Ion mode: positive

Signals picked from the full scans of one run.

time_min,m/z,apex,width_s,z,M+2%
31.21,625.275,2.4e4,71,-,-
31.21,382.029,2.3e4,17,-,-
31.24,188.019,1.8e4,30,-,-
31.24,541.273,1.1e4,20,-,-
31.24,405.200,7.2e3,25,-,-
31.27,726.375,1.1e4,24,-,-
31.27,610.305,1.1e4,96,-,-
31.27,469.347,8.3e3,32,-,-
31.27,405.460,7.8e3,24,-,-
31.30,1495.823,2.5e4,33,-,-
31.30,539.625,1.9e4,17,-,-
31.30,308.000,1.6e4,30,-,-
31.30,269.811,1.5e4,15,-,-
31.30,267.236,9.7e3,17,-,-
31.33,188.016,2.0e4,19,-,-
31.33,304.646,1.0e4,34,-,-
31.33,1146.752,1.0e4,8,-,-
31.33,1123.717,8.3e3,19,-,-
31.33,189.019,7.5e3,37,-,-
31.33,626.279,5.6e3,17,-,-
31.36,224.185,1.4e4,13,-,-
31.36,215.849,1.1e4,26,-,-
31.39,551.351,2.7e4,61,-,-
31.39,609.234,8.4e3,45,-,-
31.46,382.028,2.1e4,9,-,-
31.46,359.748,1.4e4,21,-,-
31.46,493.117,1.3e4,92,-,-
31.46,541.615,1.2e4,26,-,-
31.46,727.329,6.2e3,15,-,-
31.49,117.589,1.2e4,51,-,-
31.49,376.018,6.2e3,15,-,-
31.55,1495.826,1.6e4,26,-,-
31.55,189.015,1.4e4,13,-,-
31.55,188.021,7.5e3,11,-,-
31.58,224.185,1.3e4,32,-,-
31.58,142.097,1.3e4,15,-,-
31.61,1133.740,1.1e4,15,-,-
31.67,382.029,2.3e4,17,-,-
31.67,241.074,1.6e4,19,-,-
31.67,195.087,1.1e4,118,-,-
31.74,405.447,1.2e4,304,-,-
31.80,726.345,9.8e3,32,-,-
31.80,611.263,8.7e3,39,-,-
31.80,304.646,8.7e3,13,-,-
31.83,381.035,2.9e4,41,-,-
31.83,223.466,9.0e3,17,-,-
31.86,188.019,2.0e4,40,-,-
31.86,249.206,1.8e4,9,-,-
31.86,495.113,1.5e4,6,-,-
31.86,198.185,1.2e4,13,-,-
31.86,315.093,1.1e4,49,-,-
31.86,377.046,8.1e3,21,-,-
31.86,561.840,5.6e3,11,-,-
31.89,818.412,1.9e4,60,-,-
31.89,143.118,1.2e4,32,-,-
31.93,610.273,2.3e4,41,-,-
31.93,1104.703,1.2e4,25,-,-
31.93,1118.794,7.4e3,30,-,-
31.96,811.902,1.7e4,45,-,-
31.99,380.039,1.4e4,28,-,-
31.99,315.093,1.4e4,13,-,-
31.99,117.590,1.2e4,25,-,-
31.99,1126.687,8.6e3,17,-,-
32.02,540.604,1.2e4,34,-,-
32.02,304.645,8.8e3,30,-,-
32.05,540.623,5.2e3,23,-,-
32.08,223.471,1.2e4,30,-,-
32.08,1118.764,9.1e3,77,-,-
32.12,188.020,1.7e4,13,-,-
32.12,249.206,1.2e4,9,-,-
32.12,1123.719,1.1e4,26,-,-
32.12,405.201,7.9e3,47,-,-
32.15,726.345,1.6e4,37,-,-
32.15,810.452,9.9e3,47,-,-
32.15,198.185,8.9e3,7,-,-
32.18,224.185,1.5e4,17,-,-
32.18,315.092,9.5e3,7,-,-
32.18,727.326,5.8e3,23,-,-
32.18,381.026,5.7e3,15,-,-
32.21,818.913,1.7e4,36,-,-
32.21,1133.739,1.1e4,21,-,-
32.21,117.590,1.1e4,13,-,-
32.21,612.288,9.7e3,21,-,-
32.21,223.468,9.6e3,13,-,-
32.24,381.035,2.8e4,17,-,-
32.24,382.029,2.1e4,19,-,-
32.24,377.047,9.5e3,26,-,-
32.24,1119.767,7.4e3,19,-,-
32.27,199.029,9.4e3,26,-,-
32.27,1126.684,8.9e3,22,-,-
32.27,189.019,6.3e3,26,-,-
32.27,470.344,5.1e3,17,-,-
32.30,188.021,1.2e4,28,-,-
32.30,224.185,1.1e4,24,-,-
32.30,609.233,8.6e3,17,-,-
32.30,405.460,7.8e3,15,-,-
32.36,188.017,2.1e4,13,-,-
32.36,189.015,1.4e4,26,-,-
32.36,540.928,8.3e3,22,-,-
32.39,610.295,1.1e4,13,-,-
32.39,304.646,9.5e3,26,-,-
32.39,541.615,9.4e3,17,-,-
32.39,811.877,9.3e3,66,-,-
32.39,1123.718,7.8e3,19,-,-
32.43,493.116,1.3e4,48,-,-
32.45,189.018,1.5e4,26,-,-
32.49,188.016,2.1e4,30,-,-
32.49,117.590,1.3e4,11,-,-
32.49,267.236,6.3e3,24,-,-
32.52,249.206,1.6e4,19,-,-
32.52,380.036,1.4e4,19,-,-
32.52,198.185,8.1e3,22,-,-
32.52,1120.654,8.0e3,50,-,-
32.52,143.117,7.5e3,13,-,-
32.55,142.097,1.3e4,117,-,-
32.55,1104.703,8.8e3,26,-,-
32.55,405.201,7.8e3,8,-,-
32.61,812.419,1.4e4,21,-,-
32.61,607.264,1.3e4,17,-,-
32.61,304.646,9.4e3,7,-,-
32.61,811.439,8.6e3,33,-,-
32.61,727.329,7.0e3,13,-,-
32.61,235.166,5.9e3,13,-,-
32.64,545.944,1.8e4,11,-,-
32.64,495.114,1.7e4,28,-,-
32.64,189.017,1.2e4,36,-,-
32.64,391.284,8.2e3,17,-,-
32.67,540.605,1.9e4,7,-,-
32.67,235.173,7.7e3,41,-,-
32.77,378.016,7.0e3,19,-,-
32.80,381.035,2.7e4,13,-,-
32.80,249.206,1.6e4,29,-,-
32.80,611.277,1.2e4,37,-,-
32.80,117.590,1.1e4,32,-,-
32.80,117.591,7.5e3,15,-,-
32.83,819.413,8.4e3,17,-,-
32.83,405.459,8.1e3,29,-,-
32.86,811.904,1.7e4,34,-,-
32.86,380.039,1.3e4,32,-,-
32.89,315.093,1.6e4,44,-,-
33.02,812.419,1.3e4,33,-,-
33.02,843.454,1.0e4,47,-,-
33.02,304.645,8.0e3,27,-,-
33.05,117.590,1.2e4,53,-,-
33.05,810.954,7.9e3,34,-,-
33.05,377.047,6.5e3,29,-,-
33.08,381.035,2.4e4,10,-,-
33.08,610.305,7.7e3,14,-,-
33.12,382.029,2.3e4,63,-,-
33.12,380.041,1.2e4,27,-,-
33.12,545.943,1.1e4,23,-,-
33.12,235.186,7.3e3,20,-,-
33.15,541.615,1.4e4,27,-,-
33.25,188.016,2.1e4,45,-,-
33.25,249.205,1.4e4,12,-,-
33.25,447.250,1.0e4,20,-,-
33.25,376.021,7.0e3,67,-,-
33.28,315.093,1.3e4,18,-,-
33.31,143.118,1.1e4,18,-,-
33.31,239.212,7.1e3,15,-,-
33.31,304.646,6.9e3,24,-,-
33.31,378.017,6.3e3,19,-,-
33.34,540.604,1.7e4,30,-,-
33.38,309.997,1.4e4,55,-,-
33.38,610.295,1.4e4,32,-,-
33.38,493.117,1.2e4,18,-,-
33.41,249.206,1.9e4,30,-,-
33.41,380.036,1.7e4,48,-,-
33.41,810.452,1.1e4,41,-,-
33.41,469.347,1.1e4,48,-,-
33.41,727.348,9.2e3,26,-,-
33.41,561.841,8.7e3,28,-,-
33.44,811.879,9.5e3,24,-,-
33.44,611.276,8.1e3,30,-,-
33.48,1147.756,1.3e4,16,-,-
33.48,198.185,6.8e3,14,-,-
33.51,382.029,2.4e4,34,-,-
33.51,189.018,1.1e4,42,-,-
33.54,223.474,1.1e4,16,-,-
33.54,380.041,9.1e3,22,-,-
33.58,224.185,1.5e4,30,-,-
33.61,811.440,1.0e4,20,-,-
33.61,727.328,8.9e3,61,-,-
33.61,143.118,8.7e3,14,-,-
33.61,117.591,7.3e3,22,-,-
33.64,188.019,1.8e4,73,-,-
33.68,1495.822,1.7e4,155,-,-
33.68,540.939,9.4e3,12,-,-
33.71,224.185,1.5e4,40,-,-
33.71,811.902,1.3e4,16,-,-
33.71,728.366,1.0e4,36,-,-
33.71,1123.718,9.9e3,38,-,-
33.71,223.474,9.4e3,34,-,-
33.71,188.021,8.2e3,30,-,-
33.75,360.150,8.1e3,16,-,-
33.78,610.273,2.5e4,140,-,-
33.78,726.345,1.7e4,24,-,-
33.78,1104.705,1.4e4,24,-,-
33.78,1133.740,1.3e4,36,-,-
33.78,1101.736,9.9e3,20,-,-
33.78,143.117,9.2e3,14,-,-
33.85,308.000,1.9e4,49,-,-
33.88,249.206,1.4e4,12,-,-
33.88,230.244,1.2e4,10,-,-
33.88,540.928,1.0e4,56,-,-
33.88,223.476,1.0e4,8,-,-
33.91,1132.737,1.7e4,87,-,-
33.91,1104.701,1.0e4,16,-,-
33.94,241.074,1.5e4,28,-,-
33.97,540.593,1.1e4,30,-,-
33.97,304.646,7.6e3,13,-,-
34.04,1118.645,2.2e4,171,-,-
34.04,843.453,1.2e4,12,-,-
34.04,304.644,1.1e4,40,-,-
34.11,189.017,1.3e4,32,-,-
34.11,559.363,1.1e4,149,-,-
34.11,1102.623,9.0e3,12,-,-
34.14,812.417,1.1e4,22,-,-
34.17,249.206,1.7e4,44,-,-
34.20,315.093,2.0e4,41,-,-
34.20,189.017,1.2e4,38,-,-
34.24,493.117,1.2e4,134,-,-
34.24,1118.764,1.0e4,103,-,-
34.27,382.029,1.9e4,24,-,-
34.27,726.345,1.7e4,16,-,-
34.27,818.396,7.5e3,33,-,-
34.27,1101.734,6.2e3,14,-,-
34.30,1146.752,1.2e4,22,-,-
34.30,1133.741,9.4e3,12,-,-
34.30,726.377,8.2e3,37,-,-
34.30,188.021,7.9e3,28,-,-
34.30,540.622,7.1e3,38,-,-
34.34,1124.722,8.3e3,10,-,-
34.43,381.035,2.6e4,12,-,-
34.43,810.954,9.8e3,43,-,-
34.43,1141.655,7.2e3,14,-,-
34.43,343.266,5.8e3,10,-,-
34.47,843.455,1.1e4,30,-,-
34.47,304.645,9.2e3,56,-,-
34.47,610.305,9.0e3,100,-,-
34.50,308.000,1.8e4,30,-,-
34.50,309.997,1.7e4,167,-,-
34.50,143.118,1.2e4,38,-,-
34.50,559.341,8.6e3,44,-,-
34.50,405.201,6.8e3,43,-,-
34.50,235.186,5.1e3,16,-,-
34.57,389.111,6.9e3,14,-,-
34.60,189.018,1.0e4,38,-,-
34.64,378.016,6.7e3,104,-,-
34.64,236.177,6.7e3,69,-,-
34.64,188.021,5.9e3,8,-,-
34.67,241.074,1.1e4,14,-,-
34.67,142.097,8.4e3,18,-,-
34.67,561.840,7.5e3,20,-,-
34.67,237.187,5.6e3,18,-,-
34.67,117.591,5.5e3,28,-,-
34.70,382.029,2.2e4,38,-,-
34.70,551.852,2.2e4,37,-,-
34.74,188.016,2.2e4,58,1,-
34.74,224.185,1.2e4,34,-,-
34.77,1121.729,1.7e4,38,-,-
34.80,188.019,2.1e4,64,1,-
34.80,726.346,1.2e4,12,-,-
34.80,143.118,8.9e3,32,-,-
34.80,1119.768,7.9e3,22,-,-
34.80,470.341,6.7e3,14,-,-
34.83,812.417,1.1e4,32,-,-
34.87,1118.795,5.4e3,28,-,-
34.87,405.451,5.2e3,22,-,-
34.90,562.343,5.4e3,14,-,-
34.94,1104.703,1.3e4,53,-,-
34.94,198.185,1.0e4,27,-,-
34.94,728.365,1.0e4,46,-,-
34.94,559.362,1.0e4,29,-,-
34.97,315.093,1.9e4,38,-,-
34.97,228.196,1.9e4,16,-,-
34.97,224.185,1.3e4,14,-,-
34.97,266.228,8.1e3,8,-,-
35.00,308.000,1.6e4,14,-,-
35.00,223.475,1.1e4,12,-,-
35.04,188.019,1.9e4,18,-,-
35.04,241.074,1.4e4,43,-,-
35.04,810.452,1.1e4,56,2,-
35.04,726.376,7.8e3,18,-,-
35.04,405.201,7.5e3,12,-,-
35.07,382.029,2.6e4,25,-,-
35.11,727.329,8.0e3,101,-,-
35.14,610.273,2.3e4,37,-,-
35.14,304.634,2.1e4,69,-,-
35.14,143.117,7.7e3,25,-,-
35.14,811.878,7.5e3,25,-,-
35.21,188.016,2.2e4,65,-,-
35.24,269.814,1.1e4,21,-,-
35.24,1101.735,1.1e4,31,-,-
35.24,304.646,9.8e3,37,-,-
35.24,381.025,6.2e3,33,-,-
35.31,376.022,7.0e3,33,-,-
35.34,379.034,1.9e4,208,-,-
35.34,539.624,1.7e4,18,-,-
35.34,812.419,1.3e4,61,-,-
35.34,143.118,1.2e4,29,-,-
35.34,142.097,8.0e3,41,-,-
35.41,315.093,2.4e4,20,-,-
35.41,818.412,1.8e4,89,-,-
35.41,540.938,1.4e4,21,-,-
35.41,1495.810,1.4e4,18,-,-
35.41,189.017,1.2e4,18,-,-
35.41,223.475,1.1e4,27,-,-
35.41,609.234,9.4e3,244,-,-
35.41,834.908,7.5e3,8,-,-
35.48,810.954,8.4e3,38,-,-
35.55,188.019,1.9e4,51,-,-
35.55,315.093,1.8e4,16,-,-
35.58,308.000,2.2e4,45,-,-
35.58,405.452,5.4e3,16,-,-
35.62,188.020,1.9e4,10,-,-
35.62,189.017,1.4e4,23,-,-
35.65,117.589,1.4e4,35,-,-
35.65,1146.750,1.1e4,34,-,-
35.69,235.165,6.4e3,16,-,-
35.72,843.454,1.2e4,21,-,-
35.72,117.590,1.2e4,37,-,-
35.72,727.348,1.1e4,33,-,-
35.72,540.622,8.5e3,44,-,-
35.72,405.460,7.3e3,24,-,-
35.75,610.273,1.9e4,18,-,-
35.75,561.840,9.5e3,23,-,-
35.75,811.876,7.6e3,38,-,-
35.79,818.913,1.8e4,137,-,-
35.79,304.644,1.3e4,37,-,-
35.82,304.646,9.1e3,40,-,-
35.82,195.087,6.2e3,32,-,-
35.86,382.029,2.3e4,42,-,-
35.86,540.938,1.4e4,22,-,-
35.86,376.021,5.1e3,14,-,-
35.89,315.093,2.2e4,14,-,-
35.89,189.015,1.5e4,72,-,-
35.89,380.036,1.3e4,16,-,-
35.89,223.476,8.9e3,14,-,-
35.89,610.305,7.8e3,38,-,-
35.89,540.955,6.8e3,32,-,-
35.89,811.440,6.5e3,30,-,-
35.92,728.366,1.3e4,36,-,-
35.92,1118.764,6.8e3,14,-,-
35.95,188.019,2.1e4,22,-,-
35.95,694.400,1.7e4,10,-,-
35.99,249.206,2.3e4,14,-,-
35.99,308.000,1.9e4,36,-,-
35.99,142.097,8.9e3,34,-,-
35.99,341.250,7.3e3,10,-,-
36.05,188.020,2.2e4,8,-,-
36.05,561.840,9.0e3,18,-,-
36.08,551.853,2.0e4,70,-,-
36.08,470.343,7.4e3,16,-,-
36.12,117.589,1.4e4,65,-,-
36.12,540.927,1.3e4,156,-,-
36.12,611.277,1.0e4,14,-,-
36.15,188.019,2.2e4,48,-,-
36.15,223.479,1.0e4,40,-,-
36.18,188.016,2.2e4,51,-,-
36.18,1133.740,1.5e4,37,-,-
36.22,143.118,9.1e3,18,-,-
36.22,235.186,7.6e3,18,-,-
36.25,380.041,9.4e3,28,-,-
36.29,843.454,8.3e3,26,-,-
36.32,551.351,2.8e4,26,-,-
36.32,540.604,1.6e4,60,-,-
36.32,389.111,1.0e4,66,-,-
36.32,235.173,9.6e3,121,-,-
36.35,382.029,2.5e4,26,-,-
36.35,223.482,1.2e4,42,-,-
36.38,1104.705,1.4e4,12,-,-
36.42,267.235,2.2e4,10,-,-
36.42,1120.652,7.9e3,39,-,-
36.45,315.093,2.1e4,51,-,-
36.48,249.201,1.0e4,16,-,-
36.48,345.281,8.2e3,26,-,-
36.52,266.228,2.7e4,19,-,-
36.52,995.453,1.7e4,8,-,-
36.52,1119.647,1.6e4,51,-,-
36.52,762.211,1.4e4,8,-,-
36.52,343.266,9.1e3,8,-,-
36.52,376.021,8.8e3,13,-,-
36.55,189.018,1.2e4,32,-,-
36.55,271.188,9.8e3,13,-,-
36.58,304.645,1.0e4,89,-,-
36.61,476.277,2.4e4,9,-,-
36.61,188.021,1.2e4,32,-,-
36.61,810.452,1.1e4,25,-,-
36.64,379.029,1.5e4,29,-,-
36.67,610.273,2.8e4,14,-,-
36.67,126.542,2.0e4,14,-,-
36.67,493.116,2.0e4,29,-,-
36.67,811.902,1.5e4,9,-,-
36.67,1123.748,1.2e4,19,-,-
36.70,726.345,2.9e4,11,-,-
36.70,728.364,2.0e4,18,-,-
36.70,117.590,1.3e4,37,-,-
36.73,1495.831,2.8e4,20,-,-
36.73,495.113,2.4e4,21,-,-
